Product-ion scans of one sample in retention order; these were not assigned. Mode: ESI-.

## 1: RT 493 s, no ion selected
(255.2000,100)

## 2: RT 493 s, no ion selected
(255.2000,100)

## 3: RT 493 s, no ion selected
(255.2000,100)

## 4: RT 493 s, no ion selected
(255.2000,100)

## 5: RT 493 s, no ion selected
(288.2900,100)

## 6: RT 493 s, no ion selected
(241.2000,100)

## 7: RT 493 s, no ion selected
(241.0000,100)

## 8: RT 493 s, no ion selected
(255.2000,100)

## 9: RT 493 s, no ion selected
(255.2000,100)

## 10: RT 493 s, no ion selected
(255.2000,100)

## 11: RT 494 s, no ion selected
(255.2000,100)

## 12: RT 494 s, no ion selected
(288.2900,100)

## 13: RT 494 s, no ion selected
(241.2000,100)

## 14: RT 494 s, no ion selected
(241.0000,100)

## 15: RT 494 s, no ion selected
(255.2000,100)

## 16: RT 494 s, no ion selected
(255.2000,100)

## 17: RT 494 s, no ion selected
(255.2000,100)

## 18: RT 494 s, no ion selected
(255.2000,100)

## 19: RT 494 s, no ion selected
(288.2900,100)

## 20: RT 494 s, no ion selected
(241.2000,100)

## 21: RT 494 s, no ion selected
(241.0000,100)

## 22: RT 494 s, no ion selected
(255.2000,100)

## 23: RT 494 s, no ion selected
(255.2000,100)

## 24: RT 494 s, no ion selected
(255.2000,100)

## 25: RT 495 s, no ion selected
(255.2000,100)

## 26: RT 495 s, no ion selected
(288.2900,100)

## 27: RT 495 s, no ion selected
(241.2000,100)

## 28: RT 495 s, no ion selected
(241.0000,100)

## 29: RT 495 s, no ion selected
(255.2000,100)

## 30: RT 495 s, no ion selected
(255.2000,100)

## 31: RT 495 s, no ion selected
(255.2000,100)

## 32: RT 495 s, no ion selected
(255.2000,100)

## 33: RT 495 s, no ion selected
(288.2900,100)

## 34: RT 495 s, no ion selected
(241.2000,100)

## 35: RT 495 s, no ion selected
(241.0000,100)

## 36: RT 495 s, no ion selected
(255.2000,100)

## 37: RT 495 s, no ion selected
(255.2000,100)

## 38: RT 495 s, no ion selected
(255.2000,100)

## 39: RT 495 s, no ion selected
(255.2000,100)

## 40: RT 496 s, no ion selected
(288.2900,100)

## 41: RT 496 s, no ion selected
(241.2000,100)

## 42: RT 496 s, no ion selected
(241.0000,100)

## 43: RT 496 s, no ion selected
(255.2000,100)

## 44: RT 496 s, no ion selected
(255.2000,100)

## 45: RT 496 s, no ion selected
(255.2000,100)

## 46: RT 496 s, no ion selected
(255.2000,100)

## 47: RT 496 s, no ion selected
(288.2900,100)

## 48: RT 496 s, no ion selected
(241.2000,100)

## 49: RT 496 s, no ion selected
(241.0000,100)

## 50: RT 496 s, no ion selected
(255.2000,100)

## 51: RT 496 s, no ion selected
(255.2000,100)

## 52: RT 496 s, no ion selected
(255.2000,100)

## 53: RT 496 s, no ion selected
(255.2000,100)

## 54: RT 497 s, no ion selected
(288.2900,100)

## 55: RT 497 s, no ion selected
(241.2000,100)

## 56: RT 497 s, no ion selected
(241.0000,100)

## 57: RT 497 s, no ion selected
(255.2000,100)

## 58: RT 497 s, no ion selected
(255.2000,100)

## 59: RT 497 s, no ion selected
(255.2000,100)

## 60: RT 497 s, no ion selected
(255.2000,100)

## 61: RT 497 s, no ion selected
(288.2900,100)

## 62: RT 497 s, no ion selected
(241.2000,100)

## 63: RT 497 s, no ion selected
(241.0000,100)

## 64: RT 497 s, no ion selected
(255.2000,100)

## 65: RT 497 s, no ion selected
(255.2000,100)

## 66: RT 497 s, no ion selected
(255.2000,100)

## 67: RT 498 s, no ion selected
(255.2000,100)

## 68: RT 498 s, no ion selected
(288.2900,100)

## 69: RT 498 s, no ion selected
(241.2000,100)

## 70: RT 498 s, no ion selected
(241.0000,100)

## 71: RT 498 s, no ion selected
(255.2000,100)

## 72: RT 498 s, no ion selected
(255.2000,100)

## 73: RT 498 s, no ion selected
(255.2000,100)

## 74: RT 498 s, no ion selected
(255.2000,100)

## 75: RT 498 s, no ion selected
(288.2900,100)

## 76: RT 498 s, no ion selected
(241.2000,100)

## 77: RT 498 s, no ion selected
(241.0000,100)

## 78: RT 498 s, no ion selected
(255.2000,100)

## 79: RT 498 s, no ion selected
(255.2000,100)

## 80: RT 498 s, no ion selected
(255.2000,100)

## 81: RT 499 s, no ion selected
(255.2000,100)

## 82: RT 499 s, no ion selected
(288.2900,100)

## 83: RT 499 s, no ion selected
(241.2000,100)

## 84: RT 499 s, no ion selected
(241.0000,100)

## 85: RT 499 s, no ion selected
(255.2000,100)

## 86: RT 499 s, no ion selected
(255.2000,100)

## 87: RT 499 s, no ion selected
(255.2000,100)

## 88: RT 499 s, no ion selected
(255.2000,100)

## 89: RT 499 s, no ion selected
(288.2900,100)

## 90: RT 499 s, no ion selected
(241.2000,100)

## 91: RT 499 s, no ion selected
(241.0000,100)

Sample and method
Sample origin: Mus musculus
Instrument: Agilent 6460 QQQ
Method: standard dilution 1 in 20
Extract: no heat step
Material: liver metabolite extract with MED1 condensates
Metabolite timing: added before incubation
Fraction: input
Treatment: MED1 low-complexity domain with 150 nM RNA
Data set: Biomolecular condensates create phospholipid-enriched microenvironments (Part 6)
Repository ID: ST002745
